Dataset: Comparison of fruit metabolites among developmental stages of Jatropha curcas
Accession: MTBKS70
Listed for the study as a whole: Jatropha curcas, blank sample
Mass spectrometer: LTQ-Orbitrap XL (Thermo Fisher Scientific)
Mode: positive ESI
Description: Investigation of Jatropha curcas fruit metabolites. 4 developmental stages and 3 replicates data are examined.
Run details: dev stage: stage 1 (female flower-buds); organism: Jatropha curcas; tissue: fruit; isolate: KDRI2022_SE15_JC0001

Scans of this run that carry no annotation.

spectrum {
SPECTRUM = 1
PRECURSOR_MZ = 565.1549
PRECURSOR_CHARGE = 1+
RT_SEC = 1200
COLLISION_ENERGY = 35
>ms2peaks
[549.0634, 3]
[548.0941, 25]
[547.0186, 100]
[530.0916, 12]
[529.0223, 40]
[512.1141, 6]
[511.0829, 19]
[500.1706, 4]
[499.0993, 16]
[482.1968, 2]
[481.0515, 6]
[475.0890, 3]
[469.1478, 4]
[457.0599, 4]
[445.1222, 7]
[428.1241, 5]
[427.1481, 22]
[409.0956, 4]
}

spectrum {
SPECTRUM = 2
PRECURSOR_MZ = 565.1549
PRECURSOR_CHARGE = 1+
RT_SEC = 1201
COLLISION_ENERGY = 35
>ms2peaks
[549.0776, 8]
[548.0904, 42]
[547.0370, 100]
[531.1022, 4]
[530.1025, 16]
[529.1172, 41]
[513.1159, 2]
[512.1249, 8]
[511.1476, 19]
[500.1143, 7]
[499.0598, 13]
[482.1542, 3]
[481.1744, 6]
[475.0533, 3]
[469.1344, 2]
[457.0932, 3]
[446.1223, 2]
[445.1253, 6]
[428.1404, 9]
[427.1180, 22]
[409.1052, 3]
}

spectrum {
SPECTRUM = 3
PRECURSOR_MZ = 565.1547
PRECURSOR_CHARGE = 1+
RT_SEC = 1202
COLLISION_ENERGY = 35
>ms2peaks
[548.0273, 19]
[547.0241, 100]
[530.0906, 10]
[529.0225, 42]
[512.1760, 6]
[511.0957, 23]
[500.1205, 4]
[499.0768, 18]
[482.0873, 2]
[481.0907, 8]
[475.0809, 2]
[469.1196, 4]
[457.0300, 5]
[445.0987, 8]
[428.2326, 6]
[427.0903, 22]
[409.0295, 3]
}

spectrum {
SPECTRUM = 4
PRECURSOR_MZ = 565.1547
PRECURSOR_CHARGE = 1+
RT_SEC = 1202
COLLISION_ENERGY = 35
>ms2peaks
[549.1284, 4]
[548.0993, 24]
[547.0241, 100]
[531.1396, 2]
[530.1175, 9]
[529.0724, 40]
[512.1085, 7]
[511.1258, 18]
[500.1454, 4]
[499.0301, 16]
[481.0809, 6]
[475.1486, 3]
[469.1491, 3]
[457.1901, 4]
[445.0787, 7]
[428.1516, 5]
[427.1050, 20]
[409.1807, 3]
}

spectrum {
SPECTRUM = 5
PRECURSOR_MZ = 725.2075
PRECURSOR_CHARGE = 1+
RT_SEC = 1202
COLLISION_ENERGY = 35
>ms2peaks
[599.0412, 15]
[578.9611, 100]
[572.9695, 44]
[557.2899, 11]
[554.9910, 23]
[537.1318, 6]
[453.0370, 9]
[446.9955, 4]
[437.0640, 10]
[434.9957, 50]
[434.3401, 4]
[429.1567, 3]
[427.0168, 18]
[417.1240, 10]
[411.2234, 6]
[409.1371, 6]
[375.1860, 4]
[313.1544, 4]
[301.1409, 4]
[289.0230, 37]
[271.1561, 12]
[247.0698, 4]
}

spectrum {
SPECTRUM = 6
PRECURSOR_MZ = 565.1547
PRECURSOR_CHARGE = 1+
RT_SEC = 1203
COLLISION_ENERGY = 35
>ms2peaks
[548.0490, 21]
[547.0115, 100]
[530.1012, 9]
[529.0640, 42]
[512.1444, 6]
[511.0512, 25]
[500.1807, 3]
[499.0723, 18]
[482.0629, 2]
[481.0827, 8]
[475.0877, 3]
[469.1578, 3]
[457.0887, 5]
[445.1331, 9]
[428.1539, 5]
[427.1025, 24]
[409.1389, 4]
}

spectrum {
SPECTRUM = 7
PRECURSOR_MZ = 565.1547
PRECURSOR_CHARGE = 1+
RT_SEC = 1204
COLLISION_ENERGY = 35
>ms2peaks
[549.1202, 3]
[548.0433, 24]
[547.0403, 100]
[530.1254, 11]
[529.0783, 42]
[512.1708, 7]
[511.1009, 21]
[500.0557, 5]
[499.0991, 14]
[482.0900, 2]
[481.1433, 6]
[475.1183, 3]
[469.1134, 3]
[457.1212, 4]
[445.0863, 7]
[428.1411, 6]
[427.0840, 20]
[409.1238, 3]
}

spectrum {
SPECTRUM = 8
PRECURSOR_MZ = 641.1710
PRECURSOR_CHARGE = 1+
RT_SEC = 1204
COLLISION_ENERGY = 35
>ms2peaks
[479.0610, 100]
[317.1043, 15]
}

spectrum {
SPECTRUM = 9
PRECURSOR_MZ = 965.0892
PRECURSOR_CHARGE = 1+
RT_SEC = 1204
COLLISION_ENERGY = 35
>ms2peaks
[946.9660, 7]
[933.0049, 4]
[915.0568, 3]
[561.1074, 3]
[535.0915, 3]
[485.0778, 45]
[481.0513, 3]
[464.9550, 2]
[463.0687, 8]
[459.0344, 4]
[453.0389, 100]
[437.0409, 2]
[435.1510, 5]
[427.0662, 16]
[407.0770, 5]
[379.1817, 2]
[337.0443, 5]
}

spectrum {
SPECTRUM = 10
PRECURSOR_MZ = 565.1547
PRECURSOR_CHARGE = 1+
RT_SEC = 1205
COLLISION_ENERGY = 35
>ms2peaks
[548.0824, 19]
[547.0518, 100]
[530.1813, 10]
[529.1148, 44]
[512.2236, 6]
[511.1110, 24]
[500.2067, 5]
[499.0764, 17]
[481.2012, 9]
[475.1201, 3]
[469.1314, 4]
[457.0782, 4]
[445.1401, 8]
[428.1561, 6]
[427.0726, 24]
[409.0848, 3]
}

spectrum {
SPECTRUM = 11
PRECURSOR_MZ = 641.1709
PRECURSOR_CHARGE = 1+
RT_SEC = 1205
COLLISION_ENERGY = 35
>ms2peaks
[479.0759, 100]
[317.0972, 16]
}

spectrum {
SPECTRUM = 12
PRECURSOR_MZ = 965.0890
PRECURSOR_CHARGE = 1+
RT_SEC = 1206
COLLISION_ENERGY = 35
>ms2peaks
[946.8816, 8]
[932.9720, 3]
[914.9498, 5]
[561.0952, 3]
[534.9955, 3]
[504.8046, 2]
[486.0340, 8]
[484.9813, 42]
[480.9898, 5]
[463.0994, 7]
[459.0725, 4]
[454.0436, 18]
[453.0229, 100]
[437.1537, 2]
[435.0378, 5]
[428.1407, 2]
[427.0098, 17]
[407.0993, 5]
[379.0797, 2]
[336.9884, 5]
}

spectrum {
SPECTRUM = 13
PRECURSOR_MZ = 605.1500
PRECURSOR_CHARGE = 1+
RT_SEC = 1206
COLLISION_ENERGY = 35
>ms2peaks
[587.0424, 100]
[586.3598, 18]
[569.0875, 28]
[550.9378, 5]
[449.0892, 6]
[437.1750, 32]
[434.9196, 22]
[419.0236, 15]
[417.1251, 55]
[416.4177, 15]
[399.0459, 53]
[381.0198, 21]
[373.0636, 17]
[355.0594, 15]
[331.0021, 7]
[313.1305, 17]
[311.2642, 5]
[301.2677, 18]
[298.9467, 40]
[269.0428, 6]
[261.1490, 5]
[249.0422, 10]
}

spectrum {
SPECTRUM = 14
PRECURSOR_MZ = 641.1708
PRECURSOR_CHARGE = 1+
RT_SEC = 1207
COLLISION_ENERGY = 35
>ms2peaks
[479.0468, 100]
[317.1035, 16]
}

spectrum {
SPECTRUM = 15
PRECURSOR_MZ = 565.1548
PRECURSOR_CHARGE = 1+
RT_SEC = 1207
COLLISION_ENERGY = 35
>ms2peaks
[548.0742, 19]
[547.0445, 100]
[530.1555, 9]
[529.1049, 45]
[512.1016, 6]
[511.0917, 24]
[500.2308, 5]
[499.1077, 19]
[481.1451, 7]
[475.0998, 3]
[469.0734, 3]
[457.1305, 5]
[445.0861, 7]
[428.1661, 6]
[427.1166, 25]
[409.1284, 4]
}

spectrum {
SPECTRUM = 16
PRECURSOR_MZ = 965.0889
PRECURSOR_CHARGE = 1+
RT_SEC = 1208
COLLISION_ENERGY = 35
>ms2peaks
[946.8735, 7]
[932.9910, 3]
[914.8843, 4]
[560.9620, 3]
[535.0101, 3]
[505.0244, 2]
[486.0577, 9]
[485.0707, 49]
[481.0682, 4]
[467.1703, 2]
[463.0570, 9]
[459.0027, 3]
[454.0882, 18]
[453.0397, 100]
[437.1370, 2]
[434.9918, 6]
[428.0964, 2]
[427.0938, 17]
[407.0424, 5]
[379.0863, 2]
[337.0409, 6]
}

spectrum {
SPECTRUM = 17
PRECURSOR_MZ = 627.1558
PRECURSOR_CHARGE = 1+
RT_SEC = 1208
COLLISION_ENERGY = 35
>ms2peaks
[609.2886, 3]
[608.2623, 6]
[489.1595, 3]
[464.9973, 100]
[303.1234, 65]
}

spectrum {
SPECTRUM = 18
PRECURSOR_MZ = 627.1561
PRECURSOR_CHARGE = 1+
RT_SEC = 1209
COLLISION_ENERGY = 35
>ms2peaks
[465.0264, 100]
[303.0498, 38]
}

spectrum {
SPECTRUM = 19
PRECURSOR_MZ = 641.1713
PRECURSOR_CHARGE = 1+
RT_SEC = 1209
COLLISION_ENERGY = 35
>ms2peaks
[479.0878, 100]
[317.0924, 15]
}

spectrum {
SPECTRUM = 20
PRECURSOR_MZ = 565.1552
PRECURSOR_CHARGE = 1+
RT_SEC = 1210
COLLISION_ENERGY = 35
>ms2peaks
[548.0789, 19]
[547.0298, 100]
[530.1384, 11]
[529.0540, 46]
[512.1120, 7]
[511.1052, 27]
[500.1552, 4]
[499.0884, 18]
[482.0607, 3]
[481.0562, 8]
[475.0784, 3]
[469.1440, 4]
[457.0850, 5]
[445.1066, 7]
[428.1829, 5]
[427.1223, 28]
[409.1370, 5]
}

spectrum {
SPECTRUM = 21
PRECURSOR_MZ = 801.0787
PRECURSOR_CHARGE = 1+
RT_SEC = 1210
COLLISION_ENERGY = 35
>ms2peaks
[782.9003, 17]
[465.1535, 15]
[463.0670, 9]
[446.9401, 5]
[445.0484, 6]
[429.0500, 5]
[401.1571, 4]
[339.0546, 48]
[337.0108, 100]
[321.1541, 16]
[319.0175, 14]
[303.0303, 19]
[301.0635, 5]
[293.0518, 5]
[277.1138, 8]
[274.9979, 28]
[273.0584, 5]
[259.1402, 4]
[257.0983, 3]
[247.0564, 7]
[245.1088, 4]
[235.1370, 4]
}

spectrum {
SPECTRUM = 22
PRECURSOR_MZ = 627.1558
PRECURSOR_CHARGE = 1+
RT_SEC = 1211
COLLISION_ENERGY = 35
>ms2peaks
[607.2571, 2]
[465.0150, 100]
[303.1187, 37]
}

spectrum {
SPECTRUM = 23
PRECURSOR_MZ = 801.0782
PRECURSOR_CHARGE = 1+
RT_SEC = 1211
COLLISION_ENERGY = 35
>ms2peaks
[783.9316, 4]
[783.0102, 10]
[465.2031, 9]
[463.0115, 6]
[446.9639, 3]
[445.0656, 5]
[429.0663, 5]
[339.0609, 37]
[338.1350, 12]
[337.0786, 100]
[321.0656, 12]
[320.3437, 4]
[319.0927, 12]
[303.1782, 12]
[293.0151, 4]
[277.1567, 5]
[275.0988, 18]
[272.9892, 6]
[259.0452, 4]
[247.0807, 7]
[245.1404, 4]
[235.1024, 4]
}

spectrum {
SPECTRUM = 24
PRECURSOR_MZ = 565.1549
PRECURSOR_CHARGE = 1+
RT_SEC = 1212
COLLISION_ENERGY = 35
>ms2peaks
[547.0531, 100]
[529.0771, 52]
[511.1595, 33]
[499.0839, 22]
[481.1093, 11]
[475.1781, 4]
[469.1867, 4]
[457.1559, 5]
[445.1973, 8]
[427.1597, 32]
[409.1422, 5]
}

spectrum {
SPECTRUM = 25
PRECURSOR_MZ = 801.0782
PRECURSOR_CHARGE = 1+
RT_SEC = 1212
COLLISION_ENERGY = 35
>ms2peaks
[783.0147, 12]
[764.8569, 4]
[465.0565, 10]
[463.0552, 7]
[445.0565, 5]
[429.1589, 5]
[340.1830, 4]
[339.0444, 41]
[338.1525, 13]
[336.9977, 100]
[320.9962, 16]
[319.0500, 14]
[303.0367, 14]
[292.9947, 4]
[277.1155, 6]
[276.0622, 4]
[275.0152, 22]
[273.0553, 5]
[259.0941, 5]
[247.1206, 8]
[245.0396, 4]
[235.0111, 4]
}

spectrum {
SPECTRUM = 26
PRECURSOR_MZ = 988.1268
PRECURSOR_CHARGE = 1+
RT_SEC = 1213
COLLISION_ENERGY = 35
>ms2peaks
[802.0146, 8]
[801.0112, 100]
[798.9542, 3]
}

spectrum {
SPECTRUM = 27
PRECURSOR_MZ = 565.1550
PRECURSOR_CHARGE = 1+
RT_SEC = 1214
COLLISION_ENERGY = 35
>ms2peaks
[547.0488, 100]
[529.0610, 46]
[511.0798, 25]
[499.0710, 22]
[481.2005, 9]
[475.0647, 3]
[469.1996, 5]
[457.1053, 8]
[445.0687, 8]
[427.1481, 25]
[409.1260, 4]
}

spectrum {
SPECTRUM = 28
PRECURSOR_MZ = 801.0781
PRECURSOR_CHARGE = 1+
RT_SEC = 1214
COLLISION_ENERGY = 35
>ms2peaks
[783.9777, 5]
[782.9269, 12]
[465.1709, 9]
[463.0317, 7]
[447.0215, 4]
[445.0087, 3]
[429.1346, 6]
[340.1509, 4]
[339.0371, 36]
[338.0782, 13]
[337.0274, 100]
[320.9557, 16]
[319.0529, 11]
[303.0895, 14]
[301.0275, 5]
[277.1820, 5]
[275.1136, 22]
[273.1194, 6]
[259.0674, 5]
[247.0847, 6]
[245.1523, 4]
[235.1073, 4]
}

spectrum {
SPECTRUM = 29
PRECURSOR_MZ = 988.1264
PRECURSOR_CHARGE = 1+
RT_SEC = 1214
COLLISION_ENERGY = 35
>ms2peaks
[802.0300, 6]
[800.9897, 100]
[798.9995, 3]
}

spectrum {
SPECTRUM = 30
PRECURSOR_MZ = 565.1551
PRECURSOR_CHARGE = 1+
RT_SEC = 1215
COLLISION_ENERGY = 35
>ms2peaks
[548.0966, 21]
[547.0403, 100]
[534.6347, 2]
[530.0875, 7]
[529.0444, 33]
[512.0835, 4]
[511.0787, 18]
[500.0923, 4]
[499.1006, 20]
[481.1185, 7]
[475.1271, 2]
[469.1412, 6]
[457.0864, 8]
[445.1009, 9]
[428.1480, 3]
[427.0725, 16]
[409.1122, 3]
}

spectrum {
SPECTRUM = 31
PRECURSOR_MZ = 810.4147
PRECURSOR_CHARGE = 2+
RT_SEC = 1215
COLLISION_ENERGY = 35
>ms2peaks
[1222.3938, 6]
[1221.5293, 8]
[1165.4869, 11]
[1164.4559, 18]
[1066.4208, 6]
[1065.4370, 8]
[994.4013, 4]
[801.9991, 36]
[801.3606, 6]
[793.7645, 4]
[792.9146, 3]
[788.5244, 7]
[787.8632, 10]
[737.4777, 10]
[736.5895, 100]
[728.2776, 3]
[723.4938, 3]
[722.5851, 14]
[680.8723, 4]
[680.0642, 57]
[666.1452, 14]
[308.1517, 3]
}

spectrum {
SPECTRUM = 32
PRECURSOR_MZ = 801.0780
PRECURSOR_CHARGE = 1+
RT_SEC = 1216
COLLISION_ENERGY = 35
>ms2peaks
[783.0616, 13]
[465.1302, 10]
[463.1321, 9]
[446.9766, 4]
[445.0680, 6]
[428.9716, 4]
[427.0168, 4]
[340.0505, 4]
[339.1447, 33]
[338.2752, 18]
[337.0234, 100]
[321.1660, 14]
[320.3514, 4]
[319.0281, 14]
[302.9996, 15]
[300.9482, 4]
[293.1073, 4]
[277.1369, 7]
[275.1120, 22]
[273.0482, 5]
[247.0393, 7]
[245.1364, 4]
}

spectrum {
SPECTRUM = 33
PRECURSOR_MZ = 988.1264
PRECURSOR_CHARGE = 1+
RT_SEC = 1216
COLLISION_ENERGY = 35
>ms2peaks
[802.0118, 8]
[801.0240, 100]
[800.4009, 12]
[798.9240, 3]
}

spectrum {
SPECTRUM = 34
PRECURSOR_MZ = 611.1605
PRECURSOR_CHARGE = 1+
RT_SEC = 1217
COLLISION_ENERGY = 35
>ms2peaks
[577.2017, 6]
[449.1503, 100]
[448.4615, 49]
[436.0740, 4]
[398.2617, 7]
[397.2457, 25]
[368.3052, 2]
[365.1667, 3]
[287.1031, 34]
[195.1204, 4]
}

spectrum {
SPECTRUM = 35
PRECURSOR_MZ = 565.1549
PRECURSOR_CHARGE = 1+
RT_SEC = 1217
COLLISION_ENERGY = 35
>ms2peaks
[548.0842, 19]
[547.0236, 100]
[530.1957, 5]
[529.0984, 25]
[512.1506, 3]
[511.0838, 12]
[500.1905, 4]
[499.0735, 20]
[481.0944, 7]
[469.0701, 7]
[457.0922, 9]
[445.1198, 9]
[427.1280, 9]
[409.0851, 2]
}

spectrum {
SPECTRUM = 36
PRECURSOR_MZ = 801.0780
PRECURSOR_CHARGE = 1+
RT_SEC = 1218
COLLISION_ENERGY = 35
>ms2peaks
[783.9545, 4]
[782.9366, 15]
[465.0983, 9]
[463.0377, 8]
[447.0951, 6]
[445.0429, 5]
[428.9694, 5]
[340.0630, 5]
[339.0461, 39]
[338.0549, 11]
[337.0268, 100]
[321.1276, 13]
[320.3586, 4]
[319.0123, 10]
[303.1150, 14]
[300.9850, 5]
[277.0562, 8]
[275.0454, 19]
[273.0627, 5]
[259.1278, 4]
[247.1110, 7]
[245.0362, 5]
}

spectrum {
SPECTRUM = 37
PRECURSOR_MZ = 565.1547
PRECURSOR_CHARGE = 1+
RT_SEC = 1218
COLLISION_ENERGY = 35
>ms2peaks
[548.1220, 18]
[547.0497, 100]
[530.1096, 5]
[529.0434, 23]
[512.0916, 2]
[511.0967, 11]
[500.1269, 4]
[499.0621, 19]
[481.0457, 7]
[469.1585, 6]
[457.0588, 8]
[445.1336, 10]
[427.1244, 7]
}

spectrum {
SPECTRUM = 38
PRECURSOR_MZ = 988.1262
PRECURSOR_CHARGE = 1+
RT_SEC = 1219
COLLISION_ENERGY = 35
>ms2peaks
[800.9990, 100]
}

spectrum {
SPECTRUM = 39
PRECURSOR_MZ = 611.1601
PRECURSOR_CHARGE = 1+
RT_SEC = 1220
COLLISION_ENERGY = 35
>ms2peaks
[449.0177, 100]
[397.2623, 7]
[287.1390, 28]
}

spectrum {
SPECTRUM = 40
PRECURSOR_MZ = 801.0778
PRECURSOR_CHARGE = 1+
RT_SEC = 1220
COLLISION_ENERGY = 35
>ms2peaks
[783.0434, 13]
[780.9401, 4]
[465.0765, 9]
[463.0779, 8]
[446.9554, 3]
[444.9363, 6]
[400.9607, 3]
[340.0209, 4]
[339.0606, 33]
[338.1125, 11]
[337.0159, 100]
[320.9961, 12]
[319.0143, 12]
[303.0680, 13]
[293.0199, 3]
[277.0586, 7]
[274.9941, 23]
[273.1165, 5]
[259.0973, 3]
[246.9977, 5]
[244.9772, 5]
[235.0274, 3]
}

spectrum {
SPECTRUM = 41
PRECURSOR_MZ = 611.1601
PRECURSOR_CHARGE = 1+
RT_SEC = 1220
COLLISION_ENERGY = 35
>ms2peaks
[450.0627, 10]
[449.0491, 100]
[288.1932, 3]
[287.1270, 29]
}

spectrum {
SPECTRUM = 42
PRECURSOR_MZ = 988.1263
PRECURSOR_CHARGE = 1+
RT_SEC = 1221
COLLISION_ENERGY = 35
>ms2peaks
[800.9574, 100]
}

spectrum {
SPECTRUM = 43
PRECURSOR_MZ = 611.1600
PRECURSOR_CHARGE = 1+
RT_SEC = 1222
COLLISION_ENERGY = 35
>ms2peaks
[449.0034, 100]
[398.2995, 2]
[397.2250, 8]
[287.1228, 27]
}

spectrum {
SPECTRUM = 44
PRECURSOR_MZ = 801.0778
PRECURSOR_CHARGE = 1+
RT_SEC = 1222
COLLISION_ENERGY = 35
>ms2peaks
[784.0541, 4]
[783.0100, 12]
[465.1152, 7]
[462.9905, 6]
[447.0945, 3]
[444.9852, 4]
[339.9218, 2]
[339.0480, 30]
[338.0811, 11]
[337.0201, 100]
[320.9716, 15]
[319.0751, 13]
[303.1398, 11]
[301.0995, 4]
[293.1859, 3]
[277.0338, 6]
[274.9900, 19]
[272.9951, 5]
[259.1083, 4]
[257.0273, 3]
[246.9400, 6]
[245.0354, 3]
}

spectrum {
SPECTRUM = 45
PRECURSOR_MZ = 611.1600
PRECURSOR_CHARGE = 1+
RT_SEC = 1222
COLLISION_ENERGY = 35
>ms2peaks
[450.0577, 10]
[449.0421, 100]
[398.2717, 2]
[288.1812, 3]
[287.1028, 28]
}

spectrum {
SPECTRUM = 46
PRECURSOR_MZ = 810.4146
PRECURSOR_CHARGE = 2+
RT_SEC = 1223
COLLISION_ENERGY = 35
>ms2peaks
[1222.4570, 9]
[1221.4048, 13]
[1165.5093, 19]
[1164.4468, 36]
[1066.3958, 5]
[1065.4633, 12]
[995.4003, 3]
[994.3329, 7]
[802.2155, 40]
[801.5532, 17]
[793.7490, 8]
[788.3090, 26]
[787.6878, 4]
[737.0090, 64]
[736.3602, 100]
[727.6542, 5]
[722.5834, 21]
[680.9628, 7]
[680.0419, 83]
[666.0438, 21]
[456.2366, 4]
[308.1904, 4]
}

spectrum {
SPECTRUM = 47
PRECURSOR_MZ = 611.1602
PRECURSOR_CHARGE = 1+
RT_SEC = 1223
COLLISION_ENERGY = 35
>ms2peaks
[577.2800, 4]
[449.1124, 100]
[448.3505, 28]
[436.2509, 2]
[398.2357, 5]
[397.2036, 18]
[365.2344, 3]
[287.0984, 30]
[195.1048, 3]
}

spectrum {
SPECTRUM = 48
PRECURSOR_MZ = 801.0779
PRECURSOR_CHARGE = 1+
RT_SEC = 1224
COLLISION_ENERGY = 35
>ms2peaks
[783.0216, 11]
[764.9733, 4]
[465.0941, 6]
[463.0243, 6]
[447.1234, 3]
[445.0175, 4]
[429.0465, 3]
[340.1332, 3]
[338.9964, 27]
[338.0197, 12]
[337.0569, 100]
[321.1111, 12]
[320.3096, 3]
[318.9881, 12]
[303.0639, 13]
[301.0847, 3]
[277.1014, 6]
[275.0753, 21]
[273.1022, 7]
[259.0661, 4]
[247.1516, 6]
[245.0351, 4]
}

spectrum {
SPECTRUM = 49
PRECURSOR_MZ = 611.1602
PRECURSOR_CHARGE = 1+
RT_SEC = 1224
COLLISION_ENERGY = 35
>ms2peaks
[450.0574, 11]
[449.0599, 100]
[398.2762, 5]
[397.2212, 3]
[288.1740, 3]
[287.1237, 27]
}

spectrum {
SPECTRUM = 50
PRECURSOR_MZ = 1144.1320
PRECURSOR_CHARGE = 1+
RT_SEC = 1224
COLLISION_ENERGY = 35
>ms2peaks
[956.9536, 100]
[938.9587, 3]
}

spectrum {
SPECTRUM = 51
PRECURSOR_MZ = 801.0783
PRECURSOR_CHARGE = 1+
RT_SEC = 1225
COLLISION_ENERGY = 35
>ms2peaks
[783.0667, 10]
[782.2023, 4]
[780.9340, 4]
[465.1460, 6]
[463.0693, 8]
[444.9980, 6]
[339.0218, 25]
[338.1276, 14]
[337.0638, 100]
[321.0337, 12]
[320.2920, 4]
[319.0652, 14]
[303.0905, 11]
[301.0931, 4]
[293.0916, 3]
[277.1013, 5]
[276.1080, 3]
[275.0628, 19]
[273.0378, 6]
[259.1530, 3]
[247.0532, 6]
[245.0511, 3]
}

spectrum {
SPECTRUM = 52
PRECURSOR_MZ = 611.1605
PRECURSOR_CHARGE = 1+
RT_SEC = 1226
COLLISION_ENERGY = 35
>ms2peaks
[592.1823, 2]
[591.1014, 3]
[578.2477, 6]
[577.3009, 16]
[450.2841, 3]
[449.1428, 100]
[448.3286, 81]
[437.2538, 2]
[436.1541, 10]
[434.2496, 2]
[399.3163, 2]
[398.2691, 17]
[397.1909, 67]
[369.2450, 2]
[368.1314, 8]
[366.2946, 3]
[365.2173, 9]
[287.0836, 31]
[236.0903, 4]
[195.0228, 10]
[174.2099, 2]
}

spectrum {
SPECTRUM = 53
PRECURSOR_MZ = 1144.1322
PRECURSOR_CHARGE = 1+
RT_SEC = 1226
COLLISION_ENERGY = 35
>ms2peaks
[958.0449, 10]
[956.9387, 100]
[938.8658, 4]
}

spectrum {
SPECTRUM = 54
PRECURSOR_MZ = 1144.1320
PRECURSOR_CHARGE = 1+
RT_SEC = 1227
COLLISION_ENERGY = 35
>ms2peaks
[1090.7798, 2]
[957.9376, 9]
[956.9652, 100]
[956.3448, 10]
[938.8997, 5]
}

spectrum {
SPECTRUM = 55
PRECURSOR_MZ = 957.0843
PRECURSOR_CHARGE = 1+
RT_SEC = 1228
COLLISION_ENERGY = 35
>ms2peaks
[940.0001, 11]
[938.8962, 43]
[920.5269, 5]
[621.0336, 10]
[603.0921, 18]
[584.9401, 4]
[494.9305, 15]
[478.0539, 17]
[476.9612, 100]
[467.0058, 7]
[463.0644, 4]
[460.0757, 6]
[459.0381, 38]
[449.9969, 4]
[449.0159, 33]
[430.9750, 17]
[402.9661, 4]
[338.0908, 5]
[337.0507, 43]
[319.1035, 7]
[302.9844, 12]
[275.0696, 11]
}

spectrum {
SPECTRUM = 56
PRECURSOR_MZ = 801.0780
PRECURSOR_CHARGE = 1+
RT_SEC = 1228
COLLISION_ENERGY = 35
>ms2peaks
[783.1537, 11]
[782.4481, 3]
[765.1384, 3]
[465.1842, 7]
[463.0754, 9]
[447.0067, 5]
[445.1011, 5]
[338.9190, 31]
[337.0560, 100]
[320.9849, 14]
[318.9874, 12]
[303.0516, 14]
[301.0562, 4]
[277.0974, 7]
[275.0448, 22]
[273.0862, 7]
[263.0378, 2]
[258.9784, 4]
[257.1300, 2]
[247.0701, 6]
[245.0678, 4]
[234.9779, 4]
}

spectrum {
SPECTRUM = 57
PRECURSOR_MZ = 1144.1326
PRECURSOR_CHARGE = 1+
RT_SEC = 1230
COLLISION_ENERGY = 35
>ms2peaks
[957.9805, 12]
[956.9751, 100]
[938.9032, 4]
}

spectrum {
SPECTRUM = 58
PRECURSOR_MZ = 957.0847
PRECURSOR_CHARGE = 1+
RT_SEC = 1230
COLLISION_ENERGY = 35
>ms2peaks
[938.9996, 14]
[938.3921, 2]
[920.8458, 5]
[621.0505, 11]
[603.0201, 16]
[584.9740, 4]
[495.1085, 11]
[477.0165, 100]
[467.1255, 4]
[463.1389, 4]
[459.0485, 33]
[449.0883, 34]
[445.0506, 4]
[431.1919, 9]
[421.1147, 3]
[402.9391, 3]
[337.1270, 37]
[319.0530, 5]
[303.0634, 8]
[301.1099, 3]
[275.0634, 11]
[273.0187, 3]
}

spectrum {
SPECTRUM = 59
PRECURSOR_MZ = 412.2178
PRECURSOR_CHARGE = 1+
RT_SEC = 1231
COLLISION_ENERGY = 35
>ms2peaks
[395.0006, 18]
[394.2393, 5]
[383.0725, 9]
[365.0422, 11]
[299.0485, 9]
[294.8693, 78]
[279.9416, 4]
[276.9568, 7]
[262.9528, 100]
[258.8846, 20]
[245.0439, 11]
[240.9824, 4]
[233.1275, 11]
[227.0806, 5]
[216.9190, 3]
[215.2010, 4]
[209.1510, 3]
[197.1639, 3]
[162.9359, 6]
[145.0408, 3]
[139.1335, 4]
}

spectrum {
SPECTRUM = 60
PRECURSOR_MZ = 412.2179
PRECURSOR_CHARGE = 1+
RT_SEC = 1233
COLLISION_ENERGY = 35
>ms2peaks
[395.1331, 33]
[394.2472, 9]
[383.0790, 23]
[377.1534, 3]
[367.1180, 2]
[365.0818, 26]
[299.0499, 19]
[294.9838, 75]
[294.3107, 17]
[279.9280, 5]
[276.8621, 9]
[263.1122, 100]
[259.1100, 18]
[245.0858, 15]
[233.1061, 9]
[227.1815, 4]
[216.8945, 4]
[215.2034, 3]
[209.1518, 3]
[163.1273, 7]
[145.0168, 3]
[139.1247, 4]
}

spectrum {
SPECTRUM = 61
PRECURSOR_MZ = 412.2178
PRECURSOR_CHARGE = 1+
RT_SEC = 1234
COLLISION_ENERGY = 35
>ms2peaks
[394.9797, 71]
[383.0835, 47]
[377.1831, 7]
[367.1562, 9]
[365.0991, 45]
[299.0860, 40]
[294.8673, 85]
[287.0887, 3]
[280.1540, 4]
[276.8405, 8]
[263.0595, 100]
[258.9141, 20]
[245.1472, 14]
[241.1087, 3]
[233.1765, 11]
[227.1290, 4]
[216.8112, 4]
[215.1217, 4]
[197.0093, 3]
[184.0924, 4]
[163.0322, 7]
[144.9970, 4]
}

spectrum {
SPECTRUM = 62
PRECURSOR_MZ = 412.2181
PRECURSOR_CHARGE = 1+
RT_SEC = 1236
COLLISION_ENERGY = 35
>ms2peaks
[395.1201, 7]
[394.4185, 18]
[383.1597, 5]
[365.0833, 18]
[353.1839, 3]
[343.9725, 5]
[299.0757, 11]
[294.8747, 74]
[280.0071, 4]
[276.9615, 6]
[262.9348, 100]
[259.0697, 17]
[245.1561, 14]
[240.8683, 4]
[233.0994, 7]
[227.0825, 4]
[215.0367, 3]
[209.1854, 4]
[197.1816, 4]
[184.0326, 22]
[162.9346, 8]
[144.9980, 3]
}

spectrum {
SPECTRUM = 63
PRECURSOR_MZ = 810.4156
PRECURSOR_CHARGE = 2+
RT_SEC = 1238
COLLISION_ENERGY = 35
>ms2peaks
[1222.4852, 11]
[1221.4781, 13]
[1166.6167, 4]
[1165.5146, 20]
[1164.4526, 36]
[1066.4572, 7]
[1065.4363, 15]
[995.5083, 5]
[994.4007, 9]
[802.0113, 54]
[801.4081, 11]
[793.1879, 8]
[788.1262, 29]
[737.0313, 76]
[736.3720, 100]
[723.0574, 13]
[722.3990, 14]
[680.9853, 10]
[680.0585, 87]
[666.6063, 12]
[665.8901, 16]
[308.2579, 4]
}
